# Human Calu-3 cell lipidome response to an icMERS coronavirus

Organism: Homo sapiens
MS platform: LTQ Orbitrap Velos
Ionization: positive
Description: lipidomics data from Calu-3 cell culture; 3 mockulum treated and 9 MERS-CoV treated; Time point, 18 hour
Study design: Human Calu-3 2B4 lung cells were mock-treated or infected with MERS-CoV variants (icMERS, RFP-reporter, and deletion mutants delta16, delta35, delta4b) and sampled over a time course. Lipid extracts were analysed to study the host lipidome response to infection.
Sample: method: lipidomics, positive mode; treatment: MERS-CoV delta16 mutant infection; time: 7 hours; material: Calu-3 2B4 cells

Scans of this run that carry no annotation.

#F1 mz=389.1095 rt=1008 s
# mass height
121.1114 10
123.0493 7
148.9450 9
231.1267 8
255.2575 10
269.1802 22
296.2904 13
327.0197 11
329.1052 11
331.3850 12
333.1191 37
343.1924 12
371.2122 100
372.2757 24

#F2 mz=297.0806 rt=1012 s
# mass height
109.0966 4
135.0598 4
137.1032 7
151.1270 4
169.1269 4
177.0884 4
179.1372 3
219.1755 11
251.2964 5
261.2851 13
262.3256 8
279.1893 81
280.2208 21
281.0141 100

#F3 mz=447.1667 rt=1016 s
# mass height
141.0838 11
177.0177 6
215.0946 14
223.0860 10
241.1259 8
259.0560 19
271.1999 21
279.1076 24
289.0545 15
307.1407 8
335.1315 100
391.1387 100
429.3848 14
431.2789 7

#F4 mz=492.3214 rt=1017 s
# mass height
194.9278 17
379.2017 16
380.2550 25
419.4432 3
434.3248 2
447.0840 6
474.2542 15
475.2791 100
483.9788 7

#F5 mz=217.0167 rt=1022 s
# mass height
119.0612 33
121.0684 37
133.0597 66
135.1097 50
147.0376 77
149.1254 15
154.9950 54
157.0696 96
161.0369 100
173.0329 62
175.1368 67
175.9031 54
189.1364 54
199.1053 95

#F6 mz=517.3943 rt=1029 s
# mass height
98.0958 2
140.1066 5
277.2129 5
363.2730 21
388.2809 19
390.2956 3
431.3353 100
443.3354 2
444.3434 4
445.3501 3
461.3334 6
487.3975 6
517.3955 36

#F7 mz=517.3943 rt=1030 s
# mass height
362.3120 3
363.3019 6
364.2847 27
388.4116 3
390.3868 5
430.4561 3
431.3661 100
443.5167 3
444.4774 3
457.1542 3
461.4358 21
487.4315 45
499.3994 14
500.2091 4

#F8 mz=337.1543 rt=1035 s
# mass height
109.1375 6
123.0422 5
163.0668 6
215.1225 6
249.2131 5
263.2490 5
277.2109 10
279.2292 14
281.1520 15
291.1590 11
295.2641 5
301.3358 16
319.3343 100
320.2190 5

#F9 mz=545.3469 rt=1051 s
# mass height
208.1417 15
433.4317 27
441.3987 25
459.3725 15
468.9449 16
471.1601 14
473.7625 20
484.5370 15
485.3226 95
486.5636 15
487.5296 39
489.3306 15
527.3994 100
528.4900 33

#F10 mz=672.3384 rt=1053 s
# mass height
544.1516 7
552.2381 7
561.3091 7
573.9269 9
587.1839 8
588.1957 13
590.4285 9
596.1832 8
612.7263 9
614.6507 17
617.2350 100
637.5466 15
654.5122 52
655.5713 41

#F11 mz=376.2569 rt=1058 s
# mass height
209.2311 4
219.1507 4
222.1904 6
249.2286 4
263.1735 7
264.1148 7
293.1657 62
302.2502 19
316.2172 8
319.1718 24
320.1769 100
332.3059 6
358.3270 47
359.3206 41

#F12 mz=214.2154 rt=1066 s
# mass height
114.0848 24
126.9985 14
153.1739 11
154.1809 26
155.1527 14
157.0796 46
157.9935 75
161.1549 23
168.1584 20
171.1521 12
178.1634 22
179.2288 20
196.1488 64
197.1407 100

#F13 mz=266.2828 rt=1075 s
# mass height
69.0923 8
81.0855 11
109.0425 18
111.1304 15
123.1413 13
151.1436 11
164.1584 9
207.1538 13
225.0483 9
231.2261 23
247.2896 23
248.2250 100
249.2844 70
266.2811 92

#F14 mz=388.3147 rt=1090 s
# mass height
211.1775 6
269.2775 12
300.3662 6
302.7490 9
304.1766 9
328.3528 7
330.2867 6
331.1138 13
332.2792 15
333.2956 8
344.2252 7
356.3603 7
370.4343 56
371.2585 100

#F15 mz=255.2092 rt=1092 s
# mass height
145.0156 25
147.1125 12
157.0880 12
159.0232 16
171.0992 20
173.0493 12
185.0429 18
195.0657 36
199.1000 94
213.1716 17
219.2016 23
227.1866 12
237.1507 100
238.1911 11

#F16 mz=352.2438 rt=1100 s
# mass height
150.1866 9
164.1395 10
165.0531 23
191.8774 15
193.1326 9
194.1572 44
210.1967 30
291.2203 14
292.2340 19
306.3433 34
316.2795 9
334.3114 100
335.2463 33
350.2509 13

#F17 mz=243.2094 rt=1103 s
# mass height
121.0420 24
131.0586 26
133.0587 16
135.0671 17
145.0521 33
147.1449 32
149.0976 13
159.0623 44
161.1044 52
173.1122 100
175.1458 23
187.1346 90
201.1421 43
215.1696 37

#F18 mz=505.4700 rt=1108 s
# mass height
228.1564 9
243.2076 14
261.2496 31
278.1937 95
279.1857 6
364.3670 83
391.6551 7
423.3687 8
424.1722 9
447.4674 13
449.2883 22
487.4149 54
488.3712 100
505.4748 81

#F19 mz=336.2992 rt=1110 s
# mass height
152.1698 9
236.2613 12
238.1982 10
249.1483 12
252.2243 9
255.1143 8
266.2611 8
273.3429 21
276.2678 29
277.2723 10
280.2800 27
291.3382 18
294.3018 17
318.3751 100

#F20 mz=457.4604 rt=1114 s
# mass height
228.2150 56
229.2407 100
230.2237 54
439.5131 3

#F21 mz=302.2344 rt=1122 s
# mass height
150.0668 6
175.1741 5
187.1784 8
190.1626 3
218.1089 5
222.2090 3
230.1554 3
246.2295 5
257.3037 4
260.2179 6
267.1838 31
275.2193 6
284.3014 22
285.2263 100

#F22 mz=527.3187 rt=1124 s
# mass height
135.0747 9
149.1166 5
191.0950 58
397.3337 6
398.2151 56
442.5244 6
453.7409 15
454.3746 41
467.3789 9
469.2718 7
471.2538 7
491.3798 5
509.3522 52
510.3947 100

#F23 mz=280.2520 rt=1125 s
# mass height
163.1367 3
164.1099 3
165.1386 4
178.1400 3
179.0892 3
183.1127 2
184.1376 3
223.2405 3
224.1867 3
243.1863 4
244.2062 11
245.2074 38
262.2376 28
263.2094 100

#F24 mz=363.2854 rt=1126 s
# mass height
89.1052 10
177.0667 9
195.1517 26
241.1520 15
247.0447 10
251.0986 7
257.3159 9
303.3010 8
305.3116 13
307.1238 100
317.2658 7
321.3059 8
345.3325 56
346.2952 16

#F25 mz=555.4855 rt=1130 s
# mass height
243.1651 19
261.2059 32
278.2184 100
326.2857 4
327.3825 5
328.2461 22
329.1411 5
495.4155 7
497.4856 10
510.3399 5
512.3738 4
537.4351 20
538.3359 11
547.2281 13

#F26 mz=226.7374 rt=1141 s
# mass height
95.0905 3
109.0733 4
114.0416 3
127.9880 3
135.0158 3
142.0494 5
156.0406 3
167.0443 3
170.0656 3
191.0992 53
192.2153 7
208.1494 4
209.1407 100
210.1095 13

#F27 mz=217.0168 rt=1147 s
# mass height
120.9966 18
133.0433 22
135.0694 17
147.1286 43
155.0662 56
157.0764 100
159.1028 9
161.1112 39
173.0949 63
175.2058 21
176.0427 35
189.2299 26
199.1629 69
200.1925 17

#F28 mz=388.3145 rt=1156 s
# mass height
163.1182 6
195.0352 5
235.1394 16
239.2411 5
267.1729 5
269.3102 6
303.0993 5
315.2747 9
328.2560 12
332.2468 8
353.2903 7
370.2395 51
371.2415 100
374.3323 10

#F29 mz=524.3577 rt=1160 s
# mass height
183.9558 100
184.9938 34
185.9937 24
273.1054 4
274.1353 4
339.2676 8
437.4819 4
464.4044 6
466.3754 3
496.5240 3
504.3377 4
506.3964 96
507.3441 4
524.3595 8

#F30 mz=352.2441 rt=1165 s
# mass height
193.0547 6
194.1597 9
230.2319 5
268.1126 5
270.2274 5
291.3554 5
293.2150 14
294.2566 13
306.2172 8
308.3457 6
310.2774 11
317.3365 5
334.2564 100
335.2997 95

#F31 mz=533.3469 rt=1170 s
# mass height
392.3189 23
431.3117 13
451.2488 22
459.3233 17
473.3102 58
474.4168 20
475.3574 32
477.2077 17
487.1323 35
488.3888 18
489.4435 18
515.4242 100
516.5209 42
524.9492 57

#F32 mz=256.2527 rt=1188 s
# mass height
128.0284 2
149.0480 2
150.1167 3
156.0960 3
157.0891 3
164.1095 3
171.1083 3
185.1225 2
219.2246 3
220.1901 59
221.1779 13
237.2571 6
238.2184 100
239.1653 24

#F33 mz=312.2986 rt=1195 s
# mass height
151.0605 5
152.1565 6
192.1214 2
228.1780 3
245.3100 2
252.1980 6
263.2352 8
267.2639 4
270.2549 3
276.2320 12
281.3097 2
284.2782 100
294.2581 34
295.2609 6

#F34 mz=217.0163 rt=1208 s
# mass height
115.0505 10
119.0451 10
129.0296 7
133.1190 14
147.1072 20
155.0627 80
157.1133 60
161.1225 47
173.1201 97
174.1507 7
175.1524 37
176.1273 8
189.0949 11
199.1112 100

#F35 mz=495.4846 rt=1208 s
# mass height
219.2105 12
237.2209 8
240.9426 10
241.9434 53
242.2470 100
242.9427 7
254.2470 47
267.1621 22
285.1726 11
363.2878 9
421.3275 9
435.3410 11
439.2034 10
459.2060 9

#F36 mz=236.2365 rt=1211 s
# mass height
83.0665 7
95.1123 5
97.0287 9
109.0540 7
111.0924 7
123.1114 8
125.0527 7
135.0788 14
137.1099 6
149.1036 12
153.1048 5
163.1762 8
195.0300 17
219.2525 100

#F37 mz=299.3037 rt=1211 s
# mass height
200.9055 100
211.8927 84
227.8871 81
229.1250 86

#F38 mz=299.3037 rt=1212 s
# mass height
97.1017 5
177.0833 5
187.0560 6
199.0773 12
215.1759 5
227.1728 5
239.1812 8
240.2270 5
246.2243 6
257.1552 13
263.2304 12
264.2279 11
281.2040 100
282.2368 20

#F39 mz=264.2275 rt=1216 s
# mass height
123.0680 20
135.0427 37
149.0792 21
150.0358 15
152.1296 11
161.1163 9
165.1291 10
175.0726 28
176.2096 11
189.1412 17
194.1352 17
208.2040 13
245.2175 100
246.2225 55

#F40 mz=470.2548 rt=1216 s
# mass height
157.1728 11
172.9238 11
207.7581 11
217.0176 100
303.0955 36
361.8041 11
460.1116 11

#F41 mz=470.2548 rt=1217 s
# mass height
216.9792 100
217.7880 3
242.2403 3
270.2869 3
276.2087 8
277.1758 2
303.1270 3
343.6838 2
410.3665 5
427.1022 2
451.7644 2
452.4171 10
453.3679 5
461.6942 3

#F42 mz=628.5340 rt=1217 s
# mass height
460.4105 11
473.3815 2
583.5151 100
598.5397 4
628.5358 67

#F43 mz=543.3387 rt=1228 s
# mass height
315.1827 16
316.2544 15
482.7415 14
483.3930 19
484.5558 11
485.4371 19
487.3418 100
507.4095 12
508.4947 14
520.7704 13
524.6035 14
525.3975 68
526.2958 39
535.3289 14

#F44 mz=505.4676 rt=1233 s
# mass height
128.9538 25
184.0726 100
198.9739 19
264.2273 18
304.3309 12
305.2982 11
309.0666 12
432.2358 15
446.2708 12
451.3787 10
462.2581 19

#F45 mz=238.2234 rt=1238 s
# mass height
109.0530 5
123.0639 6
124.0601 6
135.0370 5
136.0367 5
137.0674 5
138.0748 5
149.0804 5
150.0674 9
164.1031 4
195.0158 7
196.0789 14
219.2172 19
220.1917 100

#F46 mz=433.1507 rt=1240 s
# mass height
159.0048 3
215.1184 10
223.0527 8
244.9898 9
271.2117 11
279.1010 30
321.0595 28
335.1868 82
377.1204 100

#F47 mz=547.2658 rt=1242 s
# mass height
164.8838 6
221.0121 10
293.3260 6
459.3307 11
486.6669 5
489.3965 19
490.4557 25
491.2923 93
501.4246 5
511.5219 8
515.4765 5
528.4997 16
529.5305 100
530.5049 38

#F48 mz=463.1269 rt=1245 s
# mass height
192.9884 16
255.1718 13
305.1968 7
363.4372 8
375.4329 6
378.1386 7
403.3319 30
405.3198 16
419.2311 8
420.3724 10
427.4113 6
444.4838 26
445.4092 100
446.2155 29

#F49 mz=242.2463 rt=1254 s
# mass height
57.0426 8
82.9921 12
88.0329 100
102.1408 87
109.0500 9
116.0417 52
125.1140 8
144.1287 8
149.1151 10
172.1710 13
186.0837 21
200.2266 13
205.1876 12
224.1432 12

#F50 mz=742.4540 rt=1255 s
# mass height
463.9579 32
489.1058 35
501.2946 58
657.3956 67
668.2509 32
683.4203 50
684.5052 59
699.6362 29
706.4517 66
721.3115 72
724.6658 100
725.6027 81
734.1146 31
734.8597 32

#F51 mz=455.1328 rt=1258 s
# mass height
213.2125 14
375.2988 26
381.2740 10
391.3170 12
392.2744 10
395.3238 22
396.4099 9
397.4335 11
399.2596 11
419.3861 9
436.3378 34
437.4161 100
438.3676 21
446.9103 23

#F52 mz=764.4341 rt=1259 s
# mass height
276.1888 16
455.1818 30
511.1962 100
579.6006 3

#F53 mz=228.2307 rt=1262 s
# mass height
88.1178 45
102.0514 59
114.0356 16
116.0612 33
128.1404 15
130.1456 10
172.2198 10
182.1387 11
185.1276 11
192.1147 27
193.1554 40
209.1862 12
210.1614 100
211.1900 90

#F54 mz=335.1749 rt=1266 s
# mass height
109.0140 8
123.1087 7
165.0324 8
179.0238 7
213.1168 8
215.0671 11
223.0453 31
243.1390 44
265.1846 9
271.2663 29
277.2446 12
279.0760 99
299.3293 14
317.2857 100

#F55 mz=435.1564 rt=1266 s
# mass height
124.9994 95
147.1164 40
148.1197 44
184.0727 100
223.0516 10
224.0548 15
244.9967 78
246.0000 35
247.0008 21
321.0277 15
322.0309 21
378.0935 44
379.0952 16
435.1577 77

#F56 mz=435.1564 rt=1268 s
# mass height
168.9385 11
244.9217 10
279.0894 9
280.1591 17
281.0830 14
321.1051 13
322.0046 19
322.9524 16
335.1470 14
337.1633 43
377.1274 18
378.0919 58
379.0866 100
417.3273 35

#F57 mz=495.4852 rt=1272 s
# mass height
242.2139 43
254.2207 100
289.0330 3
323.3252 3
393.3761 2
421.4076 3
435.2422 7
437.3174 2
439.2788 6
477.4611 15
478.5595 12

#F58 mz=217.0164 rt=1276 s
# mass height
85.0573 10
119.0461 18
130.9232 8
133.0224 67
135.0939 12
147.0590 58
155.0283 53
157.0620 100
161.1436 40
173.0575 59
175.0434 31
175.9523 16
189.2263 16
199.0356 89

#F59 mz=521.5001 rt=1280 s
# mass height
242.2098 13
245.2618 5
263.2488 13
280.2567 100
461.4058 2
503.3888 7
504.4324 5

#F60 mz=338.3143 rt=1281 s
# mass height
186.1271 12
198.1656 16
212.1104 31
226.1356 40
240.1768 28
242.0573 17
268.1215 18
270.2896 11
282.1986 29
292.2470 13
296.2921 41
303.3735 34
320.2755 100
321.2953 86

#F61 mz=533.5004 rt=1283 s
# mass height
245.1867 9
254.2178 65
263.2144 15
280.2516 100
431.3771 3
445.3931 3
471.7031 4
473.4238 7
474.3646 8
476.3807 3
487.2915 3
515.4692 17
516.4028 8
525.1650 5

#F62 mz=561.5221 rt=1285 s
# mass height
245.1632 6
246.2046 10
247.2310 4
263.1903 9
264.2117 17
265.2148 9
280.2314 55
281.2220 100
282.2145 53
543.3840 4

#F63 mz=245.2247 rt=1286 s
# mass height
121.0488 32
133.0325 43
135.0082 30
147.0554 57
148.0905 29
149.0751 39
161.0721 89
162.0885 48
163.0974 55
164.0902 32
175.0969 100
176.1020 62
189.1215 66
190.1179 43

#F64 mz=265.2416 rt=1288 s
# mass height
81.0494 6
109.0443 9
110.0631 8
123.0794 8
124.1417 7
138.0762 7
150.0891 11
152.1280 6
164.1337 9
166.1429 7
176.1378 7
190.1681 6
246.2573 100
247.2709 17

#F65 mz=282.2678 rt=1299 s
# mass height
150.0429 2
171.1112 2
180.1274 2
185.1985 3
222.1904 4
225.1510 2
245.2281 2
246.2104 45
247.1953 12
263.2936 5
264.2180 100
265.1920 27

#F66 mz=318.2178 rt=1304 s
# mass height
151.8712 1
213.2304 1
300.2886 1
316.1913 1
318.2153 100

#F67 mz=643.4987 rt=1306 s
# mass height
377.2521 2
378.2604 1
445.3148 14
475.3123 3
489.3770 4
501.3766 2
531.3746 50
557.4385 9
643.4977 100

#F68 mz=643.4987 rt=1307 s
# mass height
378.3035 4
445.4067 11
475.3961 3
489.4429 3
501.4796 3
531.4453 100
557.6016 12
613.6024 2

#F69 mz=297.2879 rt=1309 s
# mass height
109.0664 5
123.0848 4
181.0942 4
205.1614 4
209.0945 5
219.1067 9
237.1471 5
251.2191 6
261.2010 17
262.2108 5
269.2198 4
279.2319 100
280.2252 42
281.1566 6

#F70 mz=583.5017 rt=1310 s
# mass height
219.1306 35
304.2006 14
421.3593 15
460.3521 23
482.3095 14
483.3086 26
498.3429 59
523.3688 29
524.3808 14
525.2908 28
540.3078 10
547.4587 15
565.3438 100
566.4310 40

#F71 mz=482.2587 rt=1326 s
# mass height
104.1065 100
124.9997 3
167.9793 26
184.0727 12
400.2157 3
421.2073 75
421.2698 3
439.2207 2
482.2556 81

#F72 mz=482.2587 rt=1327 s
# mass height
104.0101 20
167.9412 10
342.3356 2
400.3932 3
421.3058 100
422.3219 13
424.3407 4
425.3892 4
439.5231 3
447.5327 4
463.4587 5
464.4503 19
465.4493 22

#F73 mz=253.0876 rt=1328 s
# mass height
95.1337 8
111.1288 11
125.0485 10
151.1244 8
165.2025 9
193.0784 30
194.9917 45
196.2260 16
197.1263 10
207.1842 10
211.1052 47
217.1823 15
235.1797 100
236.2236 23

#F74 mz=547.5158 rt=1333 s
# mass height
245.1830 8
263.2202 14
268.2523 36
280.2632 100
529.5279 2

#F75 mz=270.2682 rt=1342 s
# mass height
157.1445 2
164.1231 2
200.2044 2
214.2183 2
233.2188 6
234.1947 8
235.2127 53
252.2565 13
253.2251 100

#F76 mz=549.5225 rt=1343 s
# mass height
246.2030 7
263.2112 10
264.3088 13
265.2375 7
268.2891 21
269.2731 29
270.2704 13
280.2586 53
281.2478 100
282.2371 59
490.4113 5
531.4584 26
532.5140 6
549.5298 24

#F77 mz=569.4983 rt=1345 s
# mass height
289.9750 21
302.2953 37
465.3272 63
481.5325 19
483.3889 100
484.3375 30
485.2942 22
509.4501 51
511.4576 42
533.5118 23
551.5391 92
552.5205 75
553.5748 42
561.0500 27

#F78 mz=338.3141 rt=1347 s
# mass height
95.0848 69
97.1003 47
109.1003 48
123.1156 54
172.0056 90
186.0206 82
212.0355 54
229.0726 41
254.2464 45
272.1182 39
296.2939 100
296.3310 91
303.3026 55
332.9871 45

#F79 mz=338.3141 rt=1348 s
# mass height
165.1279 19
198.2320 18
240.1466 26
242.1351 21
251.1472 16
254.1917 31
268.1950 29
278.2348 18
279.3387 20
282.2835 41
296.3293 36
302.3637 22
303.3615 26
321.3044 100

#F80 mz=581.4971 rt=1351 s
# mass height
302.2285 28
303.3100 21
393.3732 18
449.4087 27
497.1273 22
503.6134 17
521.3542 57
522.6288 22
523.4867 20
525.1116 18
545.4197 29
563.2816 100
564.2877 89
565.0948 18

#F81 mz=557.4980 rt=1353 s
# mass height
290.2493 31
363.3457 30
404.8985 14
425.3470 12
472.2419 19
473.2924 13
483.3730 15
497.4452 18
498.4198 23
499.4511 28
521.4604 13
522.6046 17
539.5664 100
540.4641 66

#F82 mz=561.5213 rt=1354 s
# mass height
263.2794 10
264.2311 18
265.2691 8
280.2607 67
281.2629 100
282.3503 53
443.4934 7
461.3735 16
477.0886 8
501.5083 16
502.4084 9
503.5096 11
543.4991 32
544.4983 40

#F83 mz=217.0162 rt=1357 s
# mass height
85.0959 5
105.0200 5
119.1025 44
129.1223 7
133.1383 100
155.0094 42
157.1055 82
161.0974 40
171.1942 6
173.0908 52
175.1335 38
175.9491 14
189.2118 9
199.1072 45

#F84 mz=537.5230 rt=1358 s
# mass height
104.1065 8
184.0730 13
281.0504 8
282.0505 11
300.0586 7
304.9024 19
322.9133 15
360.8382 8
416.0385 9
419.8502 36
435.8429 11
453.8564 7
477.3906 6
478.8635 100

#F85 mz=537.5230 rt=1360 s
# mass height
234.2059 3
251.2207 3
252.2252 4
268.2773 48
269.2768 100
270.2618 56
419.7877 2
477.5404 5
504.2284 3
519.5050 9
520.2806 8

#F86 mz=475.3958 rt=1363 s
# mass height
209.1440 6
321.3014 29
322.3196 3
363.3257 100
364.2770 5
403.4209 9
419.3951 3
457.4641 3
460.4390 21
461.4322 3

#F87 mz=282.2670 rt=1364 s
# mass height
128.0515 3
142.0816 3
149.1192 3
156.1147 3
163.1103 3
166.1358 3
170.1610 3
184.1408 4
198.1869 3
246.2646 38
247.2691 46
263.2857 4
264.2778 100
265.2667 96

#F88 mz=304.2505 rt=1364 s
# mass height
122.8638 3
173.0954 11
174.0996 10
186.1516 3
201.1268 100
202.1302 87
219.1366 8
220.1426 5
287.2367 6
290.2288 3

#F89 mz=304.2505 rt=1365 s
# mass height
163.1417 3
177.1037 2
189.1075 5
191.1624 3
201.0652 28
202.0798 18
203.1280 9
219.0567 3
220.1617 3
245.2605 3
259.2445 2
269.1840 24
286.2254 11
287.2103 100

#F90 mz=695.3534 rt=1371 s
# mass height
597.6511 8
610.4175 100
634.3079 13
635.5899 14
636.7370 12
637.4555 20
639.2645 12
657.0551 14
659.4283 10
660.5467 8
676.5355 13
677.5688 32
678.5415 9
687.0349 8

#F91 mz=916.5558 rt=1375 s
# mass height
337.0233 2
393.0859 6
469.1104 3
525.1782 22
581.2411 100
637.3032 36
